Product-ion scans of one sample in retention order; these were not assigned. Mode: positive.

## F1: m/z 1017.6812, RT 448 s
104.1065 15
184.0727 100
478.3278 5
496.3383 24
522.3537 5

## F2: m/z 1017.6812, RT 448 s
478.3161 17
496.3090 100
504.3165 12
510.3016 8
522.3016 100
536.3474 6
625.3988 36
679.3087 7

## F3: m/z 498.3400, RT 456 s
104.1065 42
105.1098 17
184.0728 100
185.0764 39
186.0771 31
480.3341 10
498.3446 18

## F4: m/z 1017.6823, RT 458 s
104.1066 53
184.0728 100
258.1094 3
478.3279 10
496.3385 53
504.3435 9
522.3540 53

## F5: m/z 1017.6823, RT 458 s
478.3210 14
496.3193 86
504.3210 15
510.3272 5
522.3208 100
536.3217 6
599.3972 25
625.3898 30

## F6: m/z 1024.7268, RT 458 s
104.1066 59
184.0729 100
258.1094 3
478.3280 10
496.3385 64
511.3879 11
529.3984 65

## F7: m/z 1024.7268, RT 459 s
478.2468 14
496.2595 88
510.2634 6
511.3216 15
529.3207 100
543.3340 7
599.3443 28
632.4024 29

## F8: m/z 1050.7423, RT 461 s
104.1066 58
184.0729 100
258.1094 3
504.3443 10
511.3882 10
522.3543 54
529.3986 53

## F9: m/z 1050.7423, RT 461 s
504.3998 15
511.3806 17
522.3294 100
529.3818 97
536.3279 6
543.4764 6
625.4358 28
632.4790 27

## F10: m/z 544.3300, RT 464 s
104.1066 43
146.9814 4
485.2625 100
544.3359 20

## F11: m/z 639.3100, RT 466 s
393.0855 4
394.0886 8
395.0905 5
526.1824 13
527.1849 29
582.2451 20
583.2476 100
639.3103 15

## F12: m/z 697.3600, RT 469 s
637.1794 100
638.1734 13
639.2824 4
659.2748 7
688.5200 3
697.3546 28

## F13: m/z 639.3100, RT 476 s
393.0848 4
394.0887 7
395.0902 7
526.1815 14
527.1852 28
582.2453 21
583.2476 100
639.3106 15

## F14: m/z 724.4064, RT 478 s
299.1050 12
544.4028 19
574.3797 25
621.2209 17
637.3052 100
664.4130 15
666.1302 19
675.4689 23
687.4100 13
690.5408 17
692.6796 17
705.4845 13
706.6025 45
707.4826 20

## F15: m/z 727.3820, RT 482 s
313.1192 4
369.1814 37
557.2029 18
613.2676 68
669.3306 100
727.3772 6

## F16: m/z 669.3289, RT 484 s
181.0258 16
245.0935 7
283.1089 11
313.1196 27
339.1714 3
369.1821 96
383.1978 3
501.1432 3
557.2053 51
613.2682 100
669.3309 49

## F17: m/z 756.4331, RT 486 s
283.1088 4
313.1194 8
369.1817 48
557.2051 23
613.2675 89
669.3303 100

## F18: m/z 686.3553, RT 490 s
93.8797 21
123.1004 22
133.0852 43
184.0728 92
207.1227 24
249.9742 43
255.2324 64
341.0087 23
368.0522 26
468.1441 92
503.3310 100
514.0940 24
551.6201 23
558.5784 23

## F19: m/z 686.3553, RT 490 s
184.1747 4
468.1954 23
493.3438 4
504.4296 5
534.4016 4
571.3431 7
583.1357 4
625.3483 4
626.6717 4
627.3990 19
628.4102 3
667.5604 3
668.4495 17
669.4408 100

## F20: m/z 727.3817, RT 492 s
98.8521 7
106.0943 5
257.0179 5
264.1139 6
302.9234 5
368.2963 5
369.1819 32
389.1345 6
442.1427 5
468.1853 6
512.0767 5
557.2037 20
613.2682 67
669.3309 100

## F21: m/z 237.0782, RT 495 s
97.1038 10
104.0639 59
121.0438 6
121.9566 5
123.1135 12
125.0090 6
135.0525 14
137.0518 23
140.1785 6
162.9909 21
191.2140 18
195.0424 6
196.1246 8
219.1687 100

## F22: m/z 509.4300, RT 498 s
104.0054 11
154.0169 16
184.0159 18
356.2645 46
357.2257 5
448.2242 4
478.3607 15
479.3486 3
492.2522 100

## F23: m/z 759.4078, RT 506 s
164.9202 3
184.0729 7
189.0308 5
241.0615 12
245.0932 17
371.1976 4
401.2076 100
677.3997 4
701.3556 14

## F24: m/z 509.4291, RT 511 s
104.0552 7
123.0696 3
154.0561 27
356.2632 100
435.0521 3
448.2845 5
478.3051 29
491.3660 8

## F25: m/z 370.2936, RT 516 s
98.1076 10
123.0163 73
154.0934 25
161.0327 2
199.0387 25
217.2214 7
310.2806 3
311.3126 3
339.2341 3
352.1878 3
370.2968 100

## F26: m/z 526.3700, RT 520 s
104.1066 5
184.0730 100
185.0766 40
186.0774 27
508.3648 4
526.3753 9

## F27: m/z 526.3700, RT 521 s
184.0350 100
185.0351 46
186.0526 30
506.3714 4
507.4222 5
508.3477 99
509.3201 5

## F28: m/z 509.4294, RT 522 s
104.0600 5
154.0700 26
198.0559 13
356.2417 100
449.3216 6
478.3314 27
491.4036 5

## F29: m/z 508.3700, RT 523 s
104.0812 98
154.1030 29
184.0941 12
356.2955 100
418.3065 8
447.2890 51
448.3391 81
449.3105 50
450.2939 10
471.9696 12
478.3419 35
489.4850 19
490.3246 51
491.3260 19

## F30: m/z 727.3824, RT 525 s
226.1679 19
354.2881 20
573.4426 40
574.5448 28
592.5153 52
627.9402 26
639.2745 69
640.3770 65
645.3108 32
667.3799 49
668.4936 51
669.4490 100
709.3677 89
718.5208 33

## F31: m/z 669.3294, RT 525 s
181.0257 18
227.0463 3
245.0933 8
283.1086 11
313.1193 30
353.1868 3
369.1818 100
383.1976 3
501.1432 4
557.2049 55
613.2678 98
669.3300 45

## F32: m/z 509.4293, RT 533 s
154.0340 30
356.1976 100
357.2581 4
448.2650 3
449.2974 4
478.3077 29
491.3135 8

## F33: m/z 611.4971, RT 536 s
355.0467 23
356.0305 26
417.2083 34
418.2682 100
524.3402 25
525.3547 12
535.3503 12
546.3880 15
554.3968 16
555.3718 24
558.3755 84
579.2402 23
593.4774 25
594.4796 65

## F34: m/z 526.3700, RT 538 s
104.1065 40
105.1098 13
184.0728 100
185.0764 38
186.0772 23
508.3651 9
526.3759 15

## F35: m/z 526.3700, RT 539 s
184.0224 44
185.0338 17
186.1581 7
506.4133 5
507.3762 100
508.3568 94

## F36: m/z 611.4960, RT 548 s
219.1768 6
355.1267 13
356.1210 6
417.3764 18
418.3210 100
524.3080 9
546.5521 4
551.4160 6
553.4597 7
555.3504 6
558.3970 56
592.1804 5
593.4716 22
594.4567 18

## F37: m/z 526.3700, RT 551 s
104.1066 43
105.1098 13
167.9793 12
184.0729 100
185.0765 40
186.0773 28
465.2343 57
508.3649 13
526.3762 35

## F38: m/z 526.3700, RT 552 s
184.0432 21
185.0410 9
186.0627 6
465.2000 59
506.4283 3
507.4055 3
508.3394 100
509.4269 6

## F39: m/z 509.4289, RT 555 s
154.0547 33
356.2314 100
449.3288 3
478.3115 28
491.4258 5

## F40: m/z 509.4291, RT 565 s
123.0710 4
154.0574 27
356.2645 100
357.2771 6
368.3352 5
435.1570 3
451.2268 4
478.3770 34
491.3801 18

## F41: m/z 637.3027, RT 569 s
200.0942 4
336.9649 18
356.2709 3
363.1946 4
393.0350 65
413.0809 8
449.0670 4
469.0567 16
525.0916 21
581.1941 100

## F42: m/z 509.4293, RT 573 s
123.0969 3
154.0765 32
181.0481 5
240.1163 4
356.2249 100
357.3322 4
435.1604 11
451.2213 11
478.3252 27
491.3258 8

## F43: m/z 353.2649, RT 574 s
151.1992 34
172.1094 65
174.0351 40
219.1862 45
221.2141 41
239.2581 32
261.2741 48
271.1128 27
279.2219 100
282.2006 23
293.1768 45
297.1922 22
334.2834 23
335.3187 100

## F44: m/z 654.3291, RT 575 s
99.0256 4
329.0954 7
330.1006 9
393.0864 3
409.0624 8
410.0674 6
486.1006 4
541.1558 16
542.1592 43
597.2210 12
598.2213 100
637.3030 60

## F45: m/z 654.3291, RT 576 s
369.1541 4
370.1705 5
542.1187 5
569.2330 6
596.3153 3
597.2747 13
598.2092 58
636.6230 5
637.2469 100

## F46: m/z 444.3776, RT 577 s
285.0666 15
311.3007 27
320.8412 37
341.0376 100
349.3111 28
356.9440 18
358.9611 30
386.2532 31
386.9637 16
398.4583 25
412.3260 16
426.3434 52
427.2533 40
427.9257 35

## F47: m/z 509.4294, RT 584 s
104.0288 4
123.0857 4
154.0186 32
180.9239 5
240.0789 10
356.1876 100
478.2892 25
491.3009 6

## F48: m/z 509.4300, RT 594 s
123.0741 4
154.1538 28
338.3386 3
356.2321 100
357.2578 7
451.1775 3
478.3723 28
491.3020 5
492.4092 3

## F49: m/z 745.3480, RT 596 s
183.9738 39
333.2087 6
625.7487 13
642.5024 9
659.8708 6
660.7917 27
662.6388 6
663.3672 7
685.3100 27
686.3964 20
687.3647 100
726.5970 19
727.5315 33
728.6186 24

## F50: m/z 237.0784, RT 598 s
85.0048 7
104.0638 100
105.1111 17
140.1597 17
149.0240 10
150.0152 4
160.1355 9
160.9949 15
172.0735 5
175.1157 7
177.8364 7
205.0774 14
207.0787 11
219.1082 54

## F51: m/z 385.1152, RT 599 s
147.0652 4
149.0445 8
163.0601 100
181.0706 12
237.0787 5
281.0504 28
297.0451 4
299.0607 11
385.1164 3

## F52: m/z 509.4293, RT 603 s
123.1401 3
154.0765 29
356.2474 100
357.2719 3
449.2391 17
478.3732 27
491.2842 5

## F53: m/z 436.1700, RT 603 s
237.0367 11
238.1130 7
239.0114 17
386.2564 8
387.0427 100
417.2329 4
418.4087 11
419.0521 22

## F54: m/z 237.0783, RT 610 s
104.0995 40
134.9359 9
163.9966 7
172.0020 8
177.0577 3
178.9357 12
180.1767 20
193.0865 11
201.2254 9
208.1663 6
209.0544 12
219.2772 100

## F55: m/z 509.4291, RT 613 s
154.0810 31
356.2412 100
357.2937 6
449.2104 5
478.3385 25
479.3814 5
491.4098 7

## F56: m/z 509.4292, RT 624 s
154.0786 32
356.2860 100
357.1680 3
478.3821 31
479.3478 3
491.2737 8

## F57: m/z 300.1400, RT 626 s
162.0957 8
170.9474 15
187.9406 8
195.1855 8
199.8722 9
216.2682 18
218.0495 16
240.2829 11
254.2955 40
256.1738 17
257.9628 14
265.9415 6
282.1770 34
283.1603 100

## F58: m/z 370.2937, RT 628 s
81.1070 14
95.0332 6
98.0674 8
123.0538 100
135.0899 3
149.0220 3
154.1860 36
199.0464 21
217.1957 9
260.2856 4
288.2111 4
311.2715 14
339.2786 11
352.3225 5

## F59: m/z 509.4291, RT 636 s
154.0416 25
356.2467 100
357.3079 4
478.3291 27
491.3836 7

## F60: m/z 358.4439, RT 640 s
357.4383 25
358.1482 1
358.1870 1
358.2855 4
358.3541 1
358.4444 100

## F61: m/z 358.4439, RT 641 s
124.0929 21
197.1071 20
199.8552 25
253.0879 23
266.0911 27
278.1791 14
283.2147 26
284.3112 40
300.3189 26
301.1468 24
303.1452 22
340.2289 100
341.2859 24
342.3769 21

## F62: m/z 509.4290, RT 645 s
154.1443 24
356.2264 100
478.4287 25
491.2786 4

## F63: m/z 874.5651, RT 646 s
756.3165 32
758.5068 18
759.2651 18
789.0273 25
789.9877 37
792.0878 27
815.2358 24
816.2075 35
817.0689 27
838.2870 28
842.5038 23
856.6825 43
857.4042 100
874.5635 100

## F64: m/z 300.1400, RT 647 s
81.0428 29
123.1664 33
125.1096 22
132.0877 21
168.0660 19
170.9601 9
199.1060 29
232.2321 10
241.0271 12
242.0143 15
244.1662 12
257.1538 16
282.2534 100
283.1867 27

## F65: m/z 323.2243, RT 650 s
182.2005 13
208.1467 17
211.2002 14
223.2123 12
239.2165 16
259.3250 15
263.2747 36
269.0341 13
277.2810 25
281.1183 100
287.0205 12
291.3547 53
305.3813 77
306.2227 49

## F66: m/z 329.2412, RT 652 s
98.9839 1
138.0258 1
215.0697 1
216.0734 3
268.2632 1
329.2420 100

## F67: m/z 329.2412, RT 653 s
126.9572 20
145.0393 16
186.0229 51
187.0860 44
205.1047 14
247.0212 14
251.2514 32
252.9565 75
255.1443 23
268.3137 100
269.1793 19
293.1314 25
311.2045 85
312.1768 43

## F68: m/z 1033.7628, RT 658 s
667.6423 7
828.4146 7
917.4161 9
948.3514 35
949.3246 21
951.6757 17
973.1699 15
973.7996 9
975.1041 13
989.5684 7
997.6997 100
998.7316 30
1015.5250 7
1017.7668 7

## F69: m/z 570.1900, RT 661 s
371.1349 15
372.2107 6
373.0806 27
505.0657 4
519.3641 4
520.4684 11
521.1031 100
552.6099 6
553.4844 14

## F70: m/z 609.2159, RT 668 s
471.3156 16
473.1678 12
524.2979 14
527.0137 16
548.7678 10
549.4222 22
550.2635 15
551.3850 26
553.3201 11
573.3510 17
574.1595 11
590.4678 13
591.4988 100
592.4117 18

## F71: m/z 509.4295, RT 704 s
123.1174 4
154.0756 33
356.2384 100
357.3192 8
449.1341 3
478.3571 26
491.3905 6

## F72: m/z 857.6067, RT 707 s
617.6914 14
741.3841 16
745.2610 19
757.0918 14
771.7878 17
772.6297 39
775.2160 26
796.7997 14
797.5192 20
799.3941 63
801.4273 100
812.8726 15
819.9507 12
839.5546 20

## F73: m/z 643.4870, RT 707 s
191.8797 44
215.1276 100
217.9404 45
249.7781 43
374.4419 38
375.1538 46
376.0733 52
377.8904 47
433.7638 47
453.8041 40
536.0822 53

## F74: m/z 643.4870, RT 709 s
215.1213 16
339.1628 16
341.1019 26
429.1877 16
446.2348 20
475.3143 48
557.6888 34
558.8509 44
583.1929 19
585.0803 77
586.0057 18
625.3100 100
626.3725 97
634.7268 16

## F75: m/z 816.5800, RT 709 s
101.0593 12
111.0437 29
129.0543 25
147.0647 4
197.1168 9
215.1272 62
327.2520 100
429.2473 25
541.3718 20

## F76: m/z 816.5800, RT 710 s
327.1907 29
429.1553 6
541.2910 49
557.2199 32
559.2598 6
651.4112 5
669.2770 25
687.2929 16
798.0096 6
799.3998 100

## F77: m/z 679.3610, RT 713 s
562.6696 13
594.0110 15
594.6228 12
595.3745 9
597.3384 10
619.3285 89
620.3961 18
621.2634 73
625.7109 17
633.3644 9
643.3516 22
661.4664 59
662.2641 100
679.3711 67

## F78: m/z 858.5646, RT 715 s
577.5163 47
625.8485 21
643.3416 50
685.6859 22
723.9502 28
743.4695 58
774.4128 52
777.3622 100
781.5758 34
799.5164 76
801.1545 95
802.0770 39
823.5759 40
841.2595 43

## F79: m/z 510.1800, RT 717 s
154.1589 4
223.0511 6
237.0790 100
238.0794 33
239.0755 78
313.0938 4

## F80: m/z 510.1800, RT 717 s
237.0126 17
237.9768 7
238.9775 16
356.2243 5
461.0093 100

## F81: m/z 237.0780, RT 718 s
85.0308 4
89.1039 11
103.9954 100
105.1198 7
111.0592 4
121.9969 6
138.1381 8
140.0836 8
158.9724 15
171.1538 14
180.2125 21
201.1870 4
218.2209 5
219.1774 32

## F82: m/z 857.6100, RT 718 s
597.5695 24
661.5710 37
721.4791 36
741.1528 31
789.3671 21
797.4520 79
798.1172 33
799.1540 72
807.0286 48
813.3671 30
821.5070 100
834.6017 27
839.6268 23
840.9717 60

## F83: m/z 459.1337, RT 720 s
149.0446 4
163.0601 20
221.0839 12
237.0789 100
281.0506 6
355.0689 11

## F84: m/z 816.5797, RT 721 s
101.0593 12
111.0437 27
129.0543 26
147.0646 4
197.1169 9
215.1273 62
283.1900 3
327.2521 100
429.2473 27
541.3718 20

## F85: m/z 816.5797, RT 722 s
327.2290 44
429.1953 8
541.3387 73
557.2263 43
559.2373 7
651.2654 11
669.2661 38
687.3235 20
797.6423 4
798.9074 36
799.5323 100

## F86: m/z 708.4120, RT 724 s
588.3383 8
621.2358 100
622.6036 11
623.3591 16
624.0707 7
626.1906 12
627.0225 7
645.0161 11
648.4669 7
650.9911 8
664.8538 9
672.6252 13
690.4187 8
691.3607 15

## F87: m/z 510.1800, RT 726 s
98.0957 5
154.1588 21
237.0790 100
238.0794 30
239.0753 71
356.2789 15

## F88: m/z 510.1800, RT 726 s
154.1651 8
237.0589 11
238.0190 6
239.0285 14
356.3445 24
357.2494 5
461.0287 100
478.4048 5

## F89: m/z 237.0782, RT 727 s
96.0860 4
104.0877 100
105.0339 35
122.0926 4
123.0903 12
136.1790 5
149.0906 5
163.1015 6
164.1681 6
166.1297 7
172.0083 7
179.0666 9
191.0966 19
234.2107 5

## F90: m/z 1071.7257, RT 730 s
436.1723 26
541.4792 28
759.3400 40
771.5571 29
986.2565 100
987.1863 46
1010.3398 38
1011.3573 97
1013.0699 94
1013.8044 68
1027.5049 78
1035.6351 61
1051.2314 43
1053.6246 43

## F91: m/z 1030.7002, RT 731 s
327.2211 35
429.1977 21
541.2985 77
557.2070 27
643.3245 20
669.2783 10
755.4421 100
771.3593 62
773.4012 10
865.3564 25
882.8603 6
883.4864 40
901.4708 8
1013.4973 50

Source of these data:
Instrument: LTQ Velos ETD
Method: LC-MS/MS lipidomics positive mode
Run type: pooled QC
Data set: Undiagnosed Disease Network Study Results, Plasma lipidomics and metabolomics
